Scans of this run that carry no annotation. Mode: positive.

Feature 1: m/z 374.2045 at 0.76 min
[(132.077,11), (132.100,9), (134.061,7), (139.061,7), (147.078,9), (177.015,8), (187.090,6), (197.052,6), (198.092,7), (198.137,7), (210.086,7), (215.127,8), (216.032,8), (220.062,7), (226.084,13), (243.109,100), (244.107,9), (252.142,7), (260.164,10), (263.095,8), (270.143,6), (277.120,19), (281.112,10), (282.134,8), (283.014,8), (298.142,13), (315.168,11), (336.194,7), (339.171,29), (340.153,18), (341.169,10), (356.070,6), (357.183,46), (358.169,7), (370.810,9), (374.205,57)]

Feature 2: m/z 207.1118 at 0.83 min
[(97.032,17), (105.036,40), (147.017,37), (148.088,19), (150.066,14), (162.059,30), (165.105,25), (167.026,32), (177.054,26), (179.003,17), (184.968,20), (187.034,20), (207.113,100)]

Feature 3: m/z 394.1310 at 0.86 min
[(80.945,7), (86.095,6), (112.043,8), (135.067,6), (136.035,5), (150.058,11), (160.045,7), (165.989,9), (173.011,6), (179.032,9), (187.110,5), (189.007,4), (195.123,6), (196.075,5), (204.038,5), (209.127,100), (210.138,5), (231.075,6), (234.931,6), (244.089,8), (244.883,5), (257.158,7), (265.093,6), (290.085,6), (310.910,5), (316.107,8), (321.985,5), (334.012,6), (340.113,6), (358.058,9), (358.095,8), (358.131,8), (367.164,6), (376.116,10), (377.316,5), (392.180,6)]

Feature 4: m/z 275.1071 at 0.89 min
[(88.025,7), (105.033,8), (114.037,100), (115.039,7), (116.020,6), (116.047,8), (116.071,39), (118.045,7), (118.101,6), (130.081,9), (132.051,37), (134.056,6), (170.080,12), (177.913,5), (194.057,16), (199.966,10), (203.060,6), (204.028,8), (205.065,9), (206.001,7), (214.000,6), (222.035,11), (222.114,10), (229.109,7), (230.891,5), (234.951,13), (246.031,12), (251.094,8), (256.062,8), (256.113,10), (257.093,35), (258.150,9), (259.088,7), (275.109,72)]

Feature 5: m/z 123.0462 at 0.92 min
[(79.053,33), (82.070,42), (95.084,49), (96.082,75), (97.028,100), (116.997,47), (123.048,93)]

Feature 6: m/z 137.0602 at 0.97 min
[(91.053,75), (95.049,16), (110.068,6), (114.072,16), (119.048,100), (120.052,6), (121.059,16), (137.063,67)]

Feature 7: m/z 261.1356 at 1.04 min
[(100.078,23), (101.076,21), (115.047,25), (132.106,100), (136.104,41), (140.915,18), (152.069,21), (153.880,26), (155.071,25), (177.006,24), (193.024,25), (204.982,38), (209.080,24), (211.917,32), (213.049,27), (214.056,25), (219.940,19), (221.020,25), (234.037,16), (234.065,38), (237.912,29), (243.133,22), (245.227,24), (257.032,27)]

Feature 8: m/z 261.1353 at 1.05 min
[(84.046,11), (97.024,7), (99.060,8), (120.982,6), (130.011,6), (130.049,7), (132.099,13), (133.106,8), (138.099,7), (145.024,9), (153.000,7), (162.030,7), (162.066,8), (166.075,9), (173.010,7), (183.013,7), (190.954,5), (195.026,6), (198.117,8), (199.014,7), (205.003,6), (211.025,12), (216.982,5), (219.017,5), (219.902,6), (232.891,5), (235.006,6), (239.885,6), (250.933,6), (259.010,9), (261.134,100)]

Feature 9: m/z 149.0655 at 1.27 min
[(97.026,7), (102.053,7), (104.002,10), (105.035,13), (107.024,7), (121.024,13), (121.042,7), (121.074,6), (126.030,8), (130.052,5), (131.994,6), (134.014,12), (146.031,6), (147.028,6), (149.062,100)]

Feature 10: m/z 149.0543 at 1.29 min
[(84.045,34), (84.960,30), (97.004,26), (99.006,41), (104.011,29), (104.053,31), (105.033,100), (121.033,24), (122.022,56), (124.061,25), (130.078,36), (132.001,32), (139.026,34), (140.953,28), (143.043,34)]

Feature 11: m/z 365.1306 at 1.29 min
[(99.983,5), (123.077,6), (145.017,7), (150.997,11), (195.054,8), (207.993,6), (230.056,12), (281.154,5), (306.913,12), (315.899,6), (321.145,14), (339.967,7), (341.985,5), (354.115,5), (355.875,6), (359.900,5), (363.230,8), (365.135,100)]

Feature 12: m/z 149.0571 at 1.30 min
[(104.054,4), (105.033,11), (121.030,26), (129.025,5), (132.002,7), (139.018,5), (149.059,100)]

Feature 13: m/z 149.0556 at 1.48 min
[(105.034,100), (111.090,29), (126.010,41), (130.010,37), (138.025,44)]

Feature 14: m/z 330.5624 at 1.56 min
[(105.034,6), (116.057,4), (122.061,2), (124.036,2), (127.038,3), (134.062,2), (149.061,29), (162.056,100), (163.058,8), (174.031,5), (190.056,13), (201.019,3), (202.018,5), (204.027,3), (207.025,3), (208.034,4), (208.062,22), (210.045,8), (214.042,5), (218.015,4), (220.033,4), (228.058,10), (229.056,3), (230.042,5), (236.018,3), (236.045,3), (238.040,10), (239.045,3), (243.049,2), (254.033,8), (256.052,15), (264.019,24), (281.999,5), (282.031,50), (283.035,10), (300.042,9)]

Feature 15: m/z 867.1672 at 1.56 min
[(162.055,5), (195.099,3), (202.018,4), (208.059,3), (210.045,2), (218.016,4), (220.032,8), (230.043,4), (231.031,2), (246.006,10), (254.041,2), (256.061,4), (263.935,2), (264.017,23), (265.024,4), (282.031,48), (283.005,2), (283.042,5), (284.032,2), (300.045,10), (359.039,4), (452.091,2), (453.064,100), (454.064,25), (455.070,5), (457.059,3), (471.071,49), (472.075,16), (473.092,3), (475.044,3), (660.116,28), (660.997,3), (661.111,17), (662.111,4), (735.047,2), (787.974,2)]

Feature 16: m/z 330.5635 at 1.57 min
[(116.048,4), (126.056,3), (145.052,5), (149.060,25), (162.056,100), (163.059,10), (172.009,3), (174.021,3), (181.117,4), (190.019,5), (190.051,18), (191.029,3), (192.033,5), (208.063,42), (210.045,9), (210.083,4), (220.025,15), (227.038,3), (228.055,9), (231.049,5), (232.041,4), (236.025,10), (237.043,4), (238.041,9), (239.042,6), (245.030,4), (246.009,5), (254.037,8), (256.048,11), (258.037,3), (264.023,13), (281.996,5), (282.030,74), (283.032,10), (300.049,9), (313.280,3)]

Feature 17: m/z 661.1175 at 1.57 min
[(134.061,3), (159.191,5), (162.054,18), (190.051,4), (202.018,10), (208.061,22), (209.068,4), (210.046,7), (220.027,8), (238.038,9), (246.013,7), (252.028,3), (254.033,5), (256.051,15), (260.049,3), (264.020,29), (265.024,3), (273.025,9), (282.029,63), (283.035,6), (300.039,9), (349.997,4), (361.929,4), (414.271,4), (444.521,5), (446.083,4), (453.003,11), (453.061,100), (453.329,3), (453.492,4), (454.070,17), (455.075,9), (471.074,37), (472.076,6), (494.089,3), (495.093,3)]

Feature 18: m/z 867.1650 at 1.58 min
[(162.059,5), (174.024,3), (192.034,4), (202.022,5), (208.065,6), (220.038,3), (223.014,2), (238.033,2), (246.010,4), (257.061,3), (264.017,19), (265.026,4), (282.030,46), (283.030,4), (284.025,3), (300.036,5), (300.945,2), (411.080,3), (453.061,100), (453.995,2), (454.069,25), (455.063,7), (457.041,2), (457.073,3), (459.070,3), (471.072,37), (471.147,4), (472.078,14), (491.023,2), (494.076,4), (559.610,2), (660.057,5), (660.113,38), (661.114,11), (662.134,3), (663.130,2)]

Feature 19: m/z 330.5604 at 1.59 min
[(122.061,5), (123.113,5), (144.044,5), (147.930,4), (149.061,28), (150.061,4), (151.090,4), (162.056,100), (163.064,5), (169.059,3), (174.028,4), (185.071,4), (190.048,11), (192.041,5), (193.043,6), (208.030,3), (208.065,34), (209.065,9), (210.045,9), (220.027,12), (223.006,3), (228.023,4), (230.042,9), (238.039,11), (254.033,9), (256.051,14), (264.023,10), (264.069,4), (265.028,5), (268.913,5), (275.120,5), (282.030,66), (283.036,4), (284.116,3), (300.045,17), (304.026,3)]

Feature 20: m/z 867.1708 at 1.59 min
[(162.043,4), (162.057,5), (208.070,5), (218.021,5), (238.041,4), (246.011,4), (255.055,4), (256.060,7), (264.017,19), (281.976,4), (282.030,67), (283.027,5), (285.913,4), (300.047,5), (301.042,5), (352.048,5), (365.064,4), (378.229,5), (452.999,5), (453.061,100), (454.064,27), (454.404,5), (471.075,63), (472.074,22), (473.538,4), (496.123,5), (557.087,6), (575.562,5), (651.497,4), (660.120,44), (661.112,18), (662.130,4), (681.577,5), (694.978,4), (698.041,4), (737.446,4)]

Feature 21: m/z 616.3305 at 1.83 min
[(167.939,29), (168.047,32), (185.953,39), (204.981,54), (212.914,44), (222.969,31), (232.924,28), (243.945,100), (246.919,56), (247.938,33), (267.945,61), (269.944,42), (287.945,66), (290.925,53), (307.957,54), (329.960,62), (331.962,29), (351.968,33), (356.059,39), (382.212,32), (391.985,43), (393.965,31), (403.113,32), (413.979,38), (416.124,32), (416.963,33), (437.522,30), (455.990,48), (475.998,60), (477.972,35), (480.394,35), (493.997,29), (540.004,82), (540.034,57), (558.017,99), (616.327,89)]

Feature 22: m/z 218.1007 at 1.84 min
[(100.992,5), (104.033,7), (105.020,5), (105.090,5), (110.971,5), (113.020,6), (113.034,13), (115.074,14), (122.042,36), (130.991,6), (134.015,6), (135.005,16), (140.039,8), (143.040,8), (147.000,9), (149.016,7), (153.020,17), (159.005,6), (161.035,8), (161.068,22), (162.048,11), (170.071,100), (178.056,6), (179.062,23), (182.082,6), (193.995,5), (194.946,5), (204.054,5), (207.056,33), (213.069,15)]

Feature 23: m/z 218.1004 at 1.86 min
[(84.959,12), (86.011,8), (102.970,7), (113.036,39), (115.072,36), (122.040,48), (128.991,10), (135.004,11), (135.929,5), (139.030,8), (140.032,6), (143.037,7), (145.054,6), (146.994,16), (147.057,7), (152.083,8), (153.001,8), (155.166,11), (161.037,11), (161.064,43), (161.116,7), (162.048,10), (166.045,5), (169.998,9), (170.036,11), (170.072,100), (179.025,10), (179.061,8), (188.023,6), (189.042,19), (191.025,5), (207.056,58), (215.022,6), (218.102,18)]

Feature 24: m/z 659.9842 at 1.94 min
[(82.039,6), (126.052,9), (127.085,11), (155.082,24), (167.114,10), (181.041,5), (195.114,29), (213.126,29), (252.135,13), (253.137,10), (292.161,10), (310.165,17), (349.188,13), (351.174,6), (352.212,8), (364.437,5), (378.985,7), (389.840,8), (407.167,6), (407.230,31), (409.202,5), (442.948,8), (444.238,6), (447.231,6), (450.261,5), (504.285,58), (505.293,9), (506.283,6), (518.054,5), (554.952,6), (590.710,5), (622.032,8), (639.057,7), (651.051,6), (658.302,7), (658.357,100)]

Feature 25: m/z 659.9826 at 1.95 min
[(126.057,8), (127.090,10), (155.082,25), (157.092,5), (167.117,8), (213.102,11), (213.128,14), (224.139,7), (234.128,6), (252.136,14), (263.174,6), (292.163,5), (305.208,8), (310.180,27), (312.888,6), (326.902,5), (339.212,7), (349.191,11), (350.199,7), (352.194,8), (389.217,6), (407.225,13), (408.225,9), (417.227,5), (441.749,8), (446.237,7), (504.288,29), (505.287,9), (516.991,5), (537.581,6), (562.728,7), (614.176,5), (615.523,6), (650.004,6), (658.356,100), (659.980,11)]

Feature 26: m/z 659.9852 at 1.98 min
[(127.085,9), (155.085,29), (156.088,7), (167.116,7), (186.963,7), (195.105,6), (213.123,15), (242.300,10), (252.134,33), (286.073,6), (310.185,24), (321.189,7), (334.187,11), (349.191,21), (371.361,9), (371.892,6), (396.121,7), (400.819,7), (407.011,7), (407.231,18), (408.239,9), (416.026,6), (426.989,9), (429.031,7), (446.292,7), (449.260,24), (451.255,12), (502.694,8), (504.277,44), (506.308,8), (510.471,6), (518.954,7), (561.125,7), (581.911,6), (620.955,8), (658.356,100)]

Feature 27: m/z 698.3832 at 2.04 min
[(101.072,8), (135.011,6), (195.116,19), (213.126,18), (241.029,7), (270.084,12), (278.798,8), (290.998,7), (310.173,29), (320.023,6), (361.245,9), (381.158,7), (383.126,7), (386.092,10), (407.232,17), (408.948,7), (421.860,7), (431.913,11), (434.283,10), (444.041,7), (461.918,7), (499.148,6), (504.029,11), (504.289,39), (504.394,9), (505.283,6), (506.290,12), (518.471,6), (524.961,11), (544.531,8), (569.314,8), (584.068,6), (595.860,7), (601.464,9), (688.632,8), (698.386,100)]

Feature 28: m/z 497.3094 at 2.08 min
[(84.086,35), (86.060,40), (117.097,43), (129.142,31), (139.058,39), (147.043,100), (177.054,31), (188.065,35), (197.126,57), (207.980,31), (230.076,48), (266.028,53), (294.218,36), (303.169,63), (305.861,35), (322.082,51), (337.050,32), (339.152,43), (342.653,35), (344.046,33), (345.895,35), (347.909,47), (350.913,45), (352.117,36), (360.228,35), (362.236,45), (369.000,36), (377.259,87), (378.257,32), (382.872,32), (391.012,36), (403.009,41), (408.166,37), (444.467,53), (455.907,33), (472.976,47)]

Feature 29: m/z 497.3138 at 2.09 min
[(100.075,6), (148.040,5), (175.075,5), (179.073,7), (185.114,5), (203.028,6), (222.966,5), (228.061,6), (232.965,6), (240.009,5), (290.064,6), (304.175,5), (313.101,6), (347.144,6), (351.277,6), (352.168,7), (362.227,9), (368.048,5), (377.244,7), (383.043,7), (410.395,6), (411.111,9), (414.088,5), (416.138,5), (423.964,7), (424.834,5), (431.395,6), (432.828,10), (448.898,5), (452.508,5), (465.187,5), (480.289,5), (481.886,5), (488.126,7), (490.990,5), (497.317,100)]

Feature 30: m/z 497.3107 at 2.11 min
[(112.101,7), (129.141,18), (162.100,10), (169.061,6), (179.073,6), (186.066,9), (192.093,9), (206.011,13), (213.122,8), (220.917,6), (226.895,10), (227.098,5), (229.975,10), (245.074,7), (271.126,9), (321.196,8), (324.963,8), (329.176,10), (335.000,8), (339.092,5), (339.227,6), (351.202,7), (351.266,9), (352.296,8), (360.234,6), (362.246,11), (371.101,8), (375.096,7), (377.260,29), (378.261,12), (382.829,6), (394.939,6), (428.403,10), (448.939,8), (497.315,100)]

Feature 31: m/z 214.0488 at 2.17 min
[(97.991,9), (107.061,6), (139.056,10), (143.995,9), (157.108,5), (159.035,7), (168.985,8), (173.156,10), (178.051,5), (190.959,10), (193.000,9), (198.988,9), (205.103,11), (208.055,8), (214.050,100)]

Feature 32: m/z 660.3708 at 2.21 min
[(155.083,36), (167.118,11), (195.110,23), (196.120,10), (213.123,66), (214.126,13), (224.149,11), (229.160,12), (252.095,11), (252.137,32), (253.134,14), (271.041,34), (297.176,9), (310.186,15), (349.190,13), (388.689,10), (391.236,10), (399.981,9), (405.957,9), (408.238,12), (412.044,9), (420.262,29), (421.262,13), (448.253,27), (449.249,15), (500.043,9), (500.577,11), (503.267,9), (504.275,19), (504.950,15), (560.936,11), (563.195,12), (623.118,12), (624.114,10), (658.357,38), (660.365,100)]

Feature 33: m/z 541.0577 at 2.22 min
[(82.026,2), (116.030,4), (155.973,2), (156.013,48), (156.995,2), (157.017,7), (158.005,2), (180.062,2), (193.075,2), (205.088,2), (214.125,2), (235.064,2), (245.979,2), (250.010,2), (253.983,2), (270.222,2), (270.942,2), (271.033,100), (272.035,19), (273.029,15), (284.088,2), (326.993,3), (337.104,2), (346.058,2), (407.118,2), (426.839,2), (461.204,2), (472.985,2), (475.965,2), (482.709,2), (499.990,2), (511.443,2), (515.948,2), (519.135,2), (522.050,2), (525.266,2)]

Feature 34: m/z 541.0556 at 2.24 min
[(141.129,3), (156.013,48), (157.015,3), (158.012,5), (213.083,3), (214.048,3), (220.026,3), (223.089,3), (244.177,3), (252.106,4), (271.032,100), (271.137,3), (272.039,17), (273.025,5), (274.029,4), (276.084,3), (294.011,3), (333.047,3), (333.832,4), (344.998,6), (363.017,4), (381.170,3), (387.223,3), (397.985,3), (423.229,3), (428.039,3), (440.656,3), (463.199,3), (475.508,3), (498.990,3), (500.071,3), (500.712,3), (508.240,3), (523.260,3), (539.164,3), (539.313,3)]

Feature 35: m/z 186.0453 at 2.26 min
[(89.942,6), (91.957,7), (94.011,8), (98.020,24), (99.070,7), (105.071,23), (106.080,7), (107.007,8), (107.027,58), (107.088,8), (111.938,6), (112.014,7), (116.031,22), (116.972,4), (121.003,5), (121.024,40), (122.028,5), (129.996,7), (130.028,100), (139.035,27), (140.077,5), (142.056,8), (144.043,7), (149.036,7), (159.015,6), (163.045,8), (163.114,6), (164.037,16), (164.052,13), (177.018,18), (178.030,7), (179.041,6), (181.058,10), (181.949,7), (182.059,7), (186.049,5)]

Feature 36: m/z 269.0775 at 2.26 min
[(79.056,2), (80.050,2), (81.071,2), (92.050,15), (93.054,2), (96.998,2), (105.069,4), (106.072,2), (107.085,2), (108.044,24), (116.030,8), (121.023,2), (121.066,3), (130.029,8), (139.038,3), (142.051,3), (156.012,100), (163.048,2), (164.049,9), (173.053,2), (177.022,5), (177.041,3), (184.039,2), (186.043,12), (186.236,4), (187.051,2), (195.050,33), (195.203,3), (204.056,4), (205.020,2), (223.031,2), (224.021,2), (241.039,6), (242.080,2), (251.117,2), (251.166,2)]

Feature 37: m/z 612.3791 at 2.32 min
[(118.086,100), (197.131,6), (204.149,6), (207.081,5), (217.086,5), (222.018,6), (226.094,7), (246.108,9), (251.066,8), (253.087,5), (279.006,16), (308.003,11), (314.969,8), (316.840,6), (363.935,7), (366.004,7), (402.848,6), (405.089,6), (410.372,8), (417.036,11), (421.003,6), (438.504,7), (459.910,8), (463.085,5), (468.041,7), (490.681,8), (492.951,5), (495.269,10), (495.300,17), (496.304,10), (503.191,8), (515.032,8), (525.120,6), (528.578,6), (561.169,6), (612.376,20)]

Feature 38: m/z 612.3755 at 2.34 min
[(103.056,6), (118.087,100), (119.092,6), (164.929,5), (177.059,5), (187.115,6), (218.840,6), (225.094,5), (227.164,5), (243.980,6), (276.104,5), (283.075,5), (284.087,5), (310.153,5), (310.179,5), (337.089,6), (340.957,5), (365.142,5), (367.021,6), (407.233,5), (417.157,6), (421.152,5), (422.050,5), (429.695,7), (430.127,5), (477.696,6), (478.272,5), (489.450,7), (492.902,8), (495.318,32), (496.301,12), (497.320,5), (499.117,5), (503.700,5), (526.369,7), (540.133,5)]

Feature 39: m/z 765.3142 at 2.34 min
[(113.077,9), (155.082,10), (212.146,6), (224.943,9), (225.090,6), (250.033,7), (266.885,6), (267.081,7), (271.094,13), (294.189,6), (309.100,8), (314.166,11), (321.759,6), (354.186,8), (375.389,7), (455.151,6), (466.272,12), (467.277,8), (495.251,14), (495.294,100), (496.298,30), (497.307,14), (569.291,8), (575.777,9), (596.678,8), (609.168,6), (620.954,7), (630.066,9), (646.982,7), (656.928,9), (659.398,7), (681.242,8), (682.098,7), (699.478,8), (710.902,7), (761.433,7)]

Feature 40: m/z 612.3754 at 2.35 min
[(118.086,100), (119.089,9), (186.073,5), (206.028,6), (215.050,4), (228.967,4), (237.127,5), (259.094,8), (272.039,5), (287.047,5), (293.078,5), (310.169,5), (342.019,6), (352.019,5), (370.902,5), (380.047,5), (381.177,4), (400.363,6), (418.997,5), (426.019,6), (430.948,5), (455.128,5), (466.271,8), (467.254,5), (468.083,5), (495.295,21), (496.307,8), (504.565,5), (512.112,7), (513.089,5), (545.863,6), (573.419,5), (595.766,5), (609.299,5), (610.282,5), (612.372,23)]

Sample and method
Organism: Homo sapiens
MS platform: impact
Run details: material: feces; clinical group: healthy; time: day 18; method: C18 reverse phase, ESI positive, Maxis Impact HD; extract: ethanol-water (9:1)
Study: Malawi Legume Study
MassIVE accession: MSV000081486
